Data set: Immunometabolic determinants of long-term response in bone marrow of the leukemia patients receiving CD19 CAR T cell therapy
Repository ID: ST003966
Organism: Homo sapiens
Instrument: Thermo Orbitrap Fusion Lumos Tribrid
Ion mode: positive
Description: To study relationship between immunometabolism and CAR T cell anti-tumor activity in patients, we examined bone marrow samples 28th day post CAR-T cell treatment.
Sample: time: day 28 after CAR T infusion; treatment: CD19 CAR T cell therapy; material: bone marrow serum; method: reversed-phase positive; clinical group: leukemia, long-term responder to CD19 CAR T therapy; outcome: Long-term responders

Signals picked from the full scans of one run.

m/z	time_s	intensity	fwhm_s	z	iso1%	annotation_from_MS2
229.155	97	7.6e6	3	1	11	C11H21N2O3+
182.081	100	3.1e8	2	1	10	Tyrosine, C9H11NO3 [M+H]+
136.076	100	8.6e7	2	1	9	C8H10NO+
165.055	100	8.6e7	2	1	9	C9H9O3+
130.050	100	3.6e7	3	1	5
123.044	100	3.4e7	2	1	8
147.044	100	1.9e7	2	1	10	C9H7O2+
119.049	100	1.8e7	2	1	9	C8H7O+
307.038	108	1.3e7	3	1	11
132.102	113	1.4e8	4	1	0
133.105	113	9.5e6	3	1	2
132.102	124	2.4e8	5	1	0	C6H14NO2+
133.105	124	1.6e7	5	1	2
218.139	133	9.8e6	5	1	11
153.066	149	7.7e6	6	1	7	C7H8N2O2 [M+H]+
116.966	215	7.6e6	7	-	-
116.966	219	7.1e6	4	-	-
116.966	229	7.1e6	10	-	-
116.966	234	7.5e6	5	-	-
120.081	244	2.2e7	3	-	-
120.081	247	5.2e7	3	-	-
121.084	248	1.4e8	5	-	-
120.081	250	1.3e8	7	-	-
122.087	250	1.0e7	7	-	-
167.089	251	2.3e8	7	1	8
166.086	251	2.2e8	7	-	-
121.084	252	1.2e8	5	-	-
116.966	254	8.9e6	13	-	-
355.070	254	7.7e6	46	-	-
116.966	260	8.2e6	6	-	-
371.101	264	2.3e7	56	1	31
116.966	275	9.3e6	18	-	-
116.966	286	8.8e6	6	-	-
139.982	304	3.1e7	251	-	-
187.108	321	7.4e6	3	1	8	C8H15N2O3+
142.086	322	1.1e7	3	1	8	C7H12NO2+
232.155	332	1.1e7	3	1	12	CAR 4:0, C11H21NO4 [M+H]+
944.358	346	1.9e7	3	1	43
188.071	346	3.6e8	3	1	12
205.097	346	2.2e8	3	1	12
146.060	346	2.9e7	3	1	9
144.081	346	2.0e7	3	1	10
118.065	346	1.6e7	3	1	9	C8H8N+
159.092	346	1.2e7	3	1	11
132.081	346	8.6e6	3	1	9	C9H10N+
170.060	346	8.3e6	3	1	12
185.129	348	1.1e7	2	1	9
181.072	352	2.6e7	3	1	7
172.133	353	2.1e8	2	1	10	gabapentin, C9H17NO2 [M+H]+
154.123	353	3.3e7	2	1	10
486.187	354	8.7e6	2	1	25	C24H28N3O8+
193.096	359	7.9e7	3	1	9
171.114	359	6.2e7	3	1	9	Levetiracetam, C8H14N2O2 [M+H]+
154.087	359	5.9e7	3	1	9	C8H12NO2+
127.095	359	2.7e7	3	1	2
279.047	359	1.5e7	3	1	10
126.092	359	3.3e8	2	1	0
710.078	361	9.2e6	2	-	-
828.089	361	8.1e6	3	3	80
709.935	361	7.9e6	3	-	-
710.221	361	6.8e6	3	-	-
268.154	362	2.1e7	2	1	15
114.091	368	8.5e6	3	1	7
247.144	369	9.8e6	3	1	15	Hypaphorine, C14H18N2O2 [M+H]+
130.159	369	7.6e6	8	1	8
344.228	376	7.4e6	2	1	15
195.088	377	6.8e7	2	1	8
603.791	379	8.2e6	2	2	62
263.150	383	1.7e7	3	1	12	C13H19N4O2+
733.331	384	1.2e7	2	2	72
388.254	385	8.9e6	2	1	20	C16H38NO9+
235.181	385	8.2e8	3	1	15	C14H23N2O+
265.118	386	5.5e7	3	1	15	Phenylacetylglutamine, C13H16N2O4 [M+H]+
287.100	386	1.6e7	3	1	13
130.050	386	7.7e6	3	-	-
172.097	387	2.8e7	2	1	9	Levetiracetam acid, C8H13NO3 [M+H]+
126.091	387	2.3e7	3	1	3	C7H12NO+
808.833	390	8.4e6	2	2	77
432.280	391	8.0e6	3	1	21	C18H42NO10+
702.512	395	1.8e7	2	1	2
702.345	395	1.3e7	3	3	107
842.812	395	9.9e6	3	1	8
702.846	395	8.9e6	2	-	-
842.611	395	8.3e6	2	1	11
843.012	395	7.3e6	2	-	-
476.306	397	1.0e7	2	1	24
313.155	400	3.3e7	2	1	18	C18H20N2O3 [M+H]+
264.159	402	8.1e6	11	-	-	C15H22NO3+
240.181	402	6.8e6	2	1	10	C10H26NO5+
520.333	402	6.8e6	2	1	25	undecaethylene glycol, C22H46O12 [M+NH4]+
294.160	412	7.0e6	2	1	18	ondansetron, C18H19N3O [M+H]+
286.201	429	2.3e7	3	1	15	CAR 8:1, C15H27NO4 [M+H]+
619.752	433	2.3e7	3	2	66
1238.495	433	1.3e7	2	1	63
186.222	435	6.7e7	3	1	13	Tributylamine, C12H27N [M+H]+
591.318	437	1.5e7	2	1	38
202.217	440	8.2e6	2	-	-
384.082	442	1.1e8	2	1	17	Pantoprazole, C16H15F2N3O4S [M+H]+
200.038	442	1.6e7	2	-	-
368.087	443	1.4e7	2	1	15
163.133	443	7.3e6	3	-	-
176.071	445	8.9e6	2	-	-
882.411	448	7.7e6	3	-	-
934.317	448	7.3e6	2	-	-
992.586	448	7.1e6	3	-	-
882.243	448	7.0e6	2	-	-
882.355	448	7.0e6	3	-	-
310.202	450	1.3e7	3	-	-	CAR 10:3, C17H27NO4 [M+H]+
527.205	450	1.1e7	2	2	59
829.697	451	3.5e7	3	-	-
829.823	451	3.3e7	3	-	-
829.948	451	2.9e7	3	-	-
737.621	451	2.6e7	4	-	-
948.081	451	1.9e7	4	-	-
947.938	451	1.6e7	4	-	-
948.368	451	1.6e7	3	-	-
804.809	451	1.2e7	3	2	52
664.060	451	1.1e7	4	-	-
664.160	451	1.1e7	4	-	-
805.060	451	9.4e6	4	-	-
663.859	451	9.3e6	4	2	56
948.655	451	9.3e6	3	-	-
919.638	451	8.0e6	3	-	-
947.795	451	7.6e6	4	1	56
829.572	452	2.6e7	4	2	61
737.732	452	2.4e7	4	-	-
948.225	452	2.3e7	3	-	-
737.509	452	2.0e7	3	3	95
829.447	452	1.5e7	3	1	19
737.955	452	1.3e7	4	-	-
663.960	452	1.2e7	3	-	-
948.511	452	1.1e7	3	-	-
919.782	452	1.0e7	3	-	-
737.398	452	1.0e7	4	-	-
830.199	452	9.9e6	4	-	-
738.066	452	9.4e6	3	-	-
919.925	452	8.7e6	3	-	-
920.068	452	7.4e6	3	-	-
664.260	452	6.9e6	3	-	-
804.934	452	1.0e7	4	-	-
288.217	452	7.4e6	2	-	-
1178.565	453	1.0e8	2	-	-
1178.691	453	1.0e8	2	-	-
1178.440	453	8.2e7	3	2	72
1178.315	453	6.8e7	3	2	119
1047.615	453	5.0e7	3	3	107
1047.503	453	4.6e7	2	3	147
1178.190	453	4.1e7	2	1	58
1179.066	453	3.6e7	3	-	-
1346.788	453	3.5e7	3	-	-
1346.644	453	2.7e7	2	1	22
1047.392	453	2.7e7	3	3	232
1346.931	453	2.7e7	2	-	-
1347.074	453	2.6e7	2	-	-
1346.500	453	2.1e7	3	1	48
1347.216	453	1.7e7	3	-	-
1178.064	453	1.7e7	2	-	-
1169.686	453	1.5e7	3	-	-
1346.357	453	1.4e7	2	1	99
1169.561	453	1.2e7	2	-	-
1047.281	453	1.1e7	3	-	-
943.055	453	1.0e7	2	-	-
1169.436	453	1.0e7	2	2	84
1096.411	453	9.5e6	3	-	-
1096.662	453	9.2e6	3	-	-
1096.537	453	9.2e6	3	-	-
178.287	453	8.6e6	2	-	-
1039.833	453	8.2e6	3	-	-
943.155	453	8.1e6	2	-	-
1169.310	453	7.2e6	2	2	173
942.854	453	6.9e6	2	2	115
1388.230	453	1.4e7	3	-	-
1205.821	453	8.3e6	2	2	105
942.954	453	7.9e6	3	-	-
1206.574	453	6.8e6	3	-	-
1214.952	454	6.5e7	2	-	-
1215.077	454	5.9e7	3	-	-
1214.826	454	5.4e7	2	1	11
1214.701	454	4.0e7	2	2	140
1215.328	454	3.6e7	2	-	-
1215.453	454	2.8e7	2	-	-
1079.959	454	2.1e7	2	3	122
1214.575	454	2.0e7	3	1	77
1388.658	454	1.9e7	2	-	-
1206.198	454	1.7e7	2	-	-
1388.516	454	1.6e7	2	-	-
1388.372	454	1.4e7	2	1	14
1388.085	454	1.2e7	2	-	-
1205.947	454	1.2e7	2	-	-
1206.073	454	1.2e7	3	-	-
1079.848	454	1.1e7	3	3	256
1079.735	454	1.0e7	2	3	205
1388.802	454	9.4e6	3	-	-
1206.449	454	8.4e6	2	-	-
1214.450	454	7.8e6	2	-	-
178.290	454	7.4e6	5	-	-
972.264	454	6.8e6	2	-	-
278.190	455	1.4e7	3	1	21
439.188	464	2.2e7	3	2	51
1274.492	466	9.1e7	3	1	5
1274.635	466	8.0e7	3	-	-
1274.350	466	7.8e7	3	1	13
1274.206	466	6.4e7	3	1	29
1274.779	466	6.2e7	3	-	-
1115.307	466	5.9e7	3	1	3
1115.432	466	5.7e7	3	-	-
1115.182	466	5.1e7	3	1	6
1274.922	466	4.2e7	3	-	-
1115.057	466	4.1e7	3	2	103
1115.683	466	3.2e7	3	-	-
1114.931	466	2.3e7	3	1	56
1115.808	466	1.9e7	3	-	-
1273.920	466	1.6e7	3	-	-
1114.806	466	1.1e7	3	-	-
1274.064	466	3.5e7	3	1	70
439.160	468	1.7e7	3	1	22
1172.873	468	1.5e7	3	-	-
1173.016	468	1.4e7	3	-	-
1172.730	468	1.4e7	3	1	19
1172.586	468	9.2e6	3	1	39
1026.516	468	8.3e6	3	-	-
1026.390	468	8.2e6	3	-	-
474.197	468	7.6e6	3	-	-
1173.159	469	1.2e7	3	-	-
682.380	469	8.2e6	2	1	37
1173.302	469	7.2e6	3	-	-
1104.063	469	9.8e6	4	2	102
981.500	469	7.0e6	5	3	144
981.946	469	6.9e6	6	-	-
1104.314	470	1.2e7	3	-	-
1104.188	470	1.2e7	3	2	73
981.613	470	1.0e7	4	-	-
981.725	470	9.7e6	3	-	-
1103.939	470	7.4e6	5	2	154
310.217	470	5.8e7	2	1	23	Methadone, C21H27NO [M+H]+
400.077	471	3.9e7	2	1	16
585.271	471	1.7e7	2	-	-
1109.061	471	8.9e6	5	2	69
986.166	471	8.1e6	3	-	-
1109.441	472	9.3e6	3	-	-
1093.181	472	9.3e6	2	-	-
986.280	472	9.2e6	3	-	-
882.150	472	8.7e6	3	-	-
986.056	472	7.5e6	3	-	-
1109.312	472	7.4e6	5	-	-
1249.205	472	7.1e6	3	-	-
1093.305	472	9.9e6	3	2	72
1102.186	473	1.3e8	3	-	-
979.722	473	6.8e7	3	-	-
980.056	473	5.9e7	3	-	-
1101.811	473	5.2e7	3	1	46
1259.784	473	4.7e7	3	-	-
1259.354	473	4.4e7	3	-	-
1259.211	473	3.4e7	3	1	32
1259.926	473	3.0e7	3	-	-
1259.068	473	2.2e7	3	1	93
1240.632	473	1.9e7	3	-	-
980.390	473	1.9e7	3	-	-
178.290	473	1.6e7	6	-	-
881.850	473	1.5e7	3	-	-
881.950	473	1.4e7	2	-	-
1122.568	473	1.3e7	3	-	-
979.388	473	1.2e7	3	-	-
1093.054	473	9.9e6	3	2	67
1073.045	473	9.6e6	4	-	-
1469.412	473	9.3e6	3	-	-
1122.318	473	8.3e6	3	-	-
983.722	473	8.0e6	3	-	-
1258.927	473	7.8e6	3	-	-
1109.186	473	7.7e6	5	-	-
971.938	473	7.3e6	3	-	-
1092.926	473	7.0e6	3	2	123
1122.189	473	6.8e6	2	2	114
1086.054	473	1.5e8	3	1	7
1086.179	473	1.5e8	3	-	-
1085.928	473	1.4e8	3	2	85
1102.311	473	1.2e8	3	-	-
1102.061	473	1.2e8	3	2	70
1101.935	473	9.6e7	3	2	97
965.493	473	9.1e7	3	-	-
1086.555	473	8.4e7	3	-	-
1085.804	473	7.4e7	3	2	210
965.382	473	6.9e7	3	3	120
1241.060	473	6.4e7	3	1	13
965.827	473	6.1e7	3	-	-
1241.347	473	5.8e7	3	-	-
979.611	473	5.5e7	3	3	125
1086.680	473	5.1e7	3	-	-
1259.497	473	5.0e7	3	-	-
965.270	473	5.0e7	2	3	225
1241.489	473	4.8e7	3	-	-
1240.917	473	4.7e7	3	1	27
1102.687	473	4.5e7	3	-	-
1259.640	473	4.3e7	3	-	-
1241.633	473	3.7e7	3	-	-
979.498	473	3.1e7	3	3	263
1085.678	473	3.0e7	3	-	-
1101.685	473	2.1e7	3	-	-
869.145	473	2.0e7	2	-	-
965.159	473	1.9e7	3	1	94
869.245	473	1.6e7	3	-	-
869.045	473	1.5e7	3	-	-
1106.435	473	1.4e7	2	1	51
1085.551	473	1.3e7	2	-	-
868.944	473	1.2e7	3	-	-
881.750	473	1.1e7	3	2	60
1080.299	473	1.0e7	4	-	-
869.345	473	1.0e7	3	-	-
1106.559	473	9.9e6	3	2	114
1091.306	473	9.1e6	3	-	-
1122.442	473	9.0e6	3	-	-
882.050	473	9.0e6	3	-	-
1106.184	473	7.1e6	3	2	193
1448.405	473	6.8e6	2	-	-
1241.203	474	6.9e7	3	1	6
1073.423	474	4.5e7	3	1	7
1073.549	474	4.1e7	3	-	-
1073.298	474	3.5e7	3	2	87
1240.774	474	3.5e7	3	1	56
954.377	474	2.9e7	3	-	-
1073.173	474	2.5e7	3	2	194
1226.625	474	2.1e7	3	-	-
1073.925	474	2.0e7	3	-	-
1226.912	474	1.9e7	3	-	-
954.266	474	1.7e7	3	3	112
1074.050	474	1.7e7	3	-	-
1227.055	474	1.7e7	3	-	-
1226.481	474	1.7e7	3	-	-
954.154	474	1.6e7	3	3	113
954.711	474	1.2e7	3	-	-
178.287	474	1.1e7	6	-	-
1091.179	474	1.0e7	2	-	-
1227.199	474	1.0e7	2	-	-
1447.901	474	1.0e7	3	-	-
1106.309	474	9.8e6	3	2	99
1091.432	474	9.5e6	2	-	-
1447.567	474	8.6e6	2	2	99
1447.735	474	8.4e6	3	2	131
1469.077	474	8.0e6	3	-	-
1226.338	474	7.3e6	3	1	114
1106.935	474	7.3e6	3	2	94
970.163	474	7.3e6	2	-	-
1469.245	474	7.1e6	3	-	-
1226.769	474	2.0e7	3	-	-
474.197	481	1.9e7	3	1	22
421.150	481	1.3e7	3	1	22
439.160	481	5.9e7	3	1	22
479.153	481	1.2e7	4	1	22
1159.597	483	1.7e7	2	-	-
1087.247	483	1.5e7	5	1	24
1087.124	483	1.2e7	3	-	-
1159.395	483	1.1e7	2	-	-
1023.529	483	9.8e6	3	-	-
1087.372	483	8.9e6	4	-	-
1233.564	483	8.6e6	3	-	-
1079.182	483	3.5e7	3	-	-
1151.058	483	3.3e7	3	-	-
1079.118	483	2.9e7	3	-	-
1079.245	483	2.8e7	2	-	-
1015.759	483	2.8e7	3	-	-
1015.582	483	2.6e7	3	-	-
1079.056	483	2.4e7	3	-	-
1233.135	483	2.0e7	4	-	-
1142.456	483	2.0e7	3	-	-
1078.929	483	1.9e7	4	2	93
1015.701	483	1.8e7	3	1	30
1071.053	483	1.8e7	3	-	-
1233.278	483	1.7e7	5	-	-
1008.109	483	1.7e7	2	-	-
1023.232	483	1.6e7	3	-	-
1087.183	483	1.6e7	2	-	-
1150.859	483	1.6e7	3	3	115
1224.201	483	1.6e7	3	-	-
959.328	483	1.5e7	3	-	-
1223.988	483	1.5e7	3	-	-
1071.116	483	1.5e7	5	-	-
1233.063	483	1.4e7	4	-	-
1087.058	483	1.4e7	3	-	-
1142.386	483	1.3e7	3	-	-
1023.292	483	1.3e7	3	1	43
1150.792	483	1.3e7	3	3	233
1142.655	483	1.2e7	4	-	-
1015.937	483	1.2e7	5	-	-
1023.410	483	1.1e7	4	-	-
537.321	483	1.1e7	2	-	-
1087.309	483	1.1e7	2	-	-
1232.921	483	1.1e7	2	2	156
1242.423	483	1.1e7	3	-	-
1327.913	483	1.0e7	4	-	-
1159.530	483	1.0e7	3	-	-
1023.117	483	9.8e6	4	-	-
1015.522	483	9.1e6	3	-	-
1150.657	483	8.7e6	4	3	253
1232.848	483	8.3e6	5	2	171
1023.470	483	8.2e6	3	-	-
966.555	483	8.1e6	3	-	-
1150.724	483	7.9e6	2	-	-
1151.393	483	7.8e6	4	-	-
1016.114	483	7.5e6	3	-	-
1318.449	483	7.4e6	4	-	-
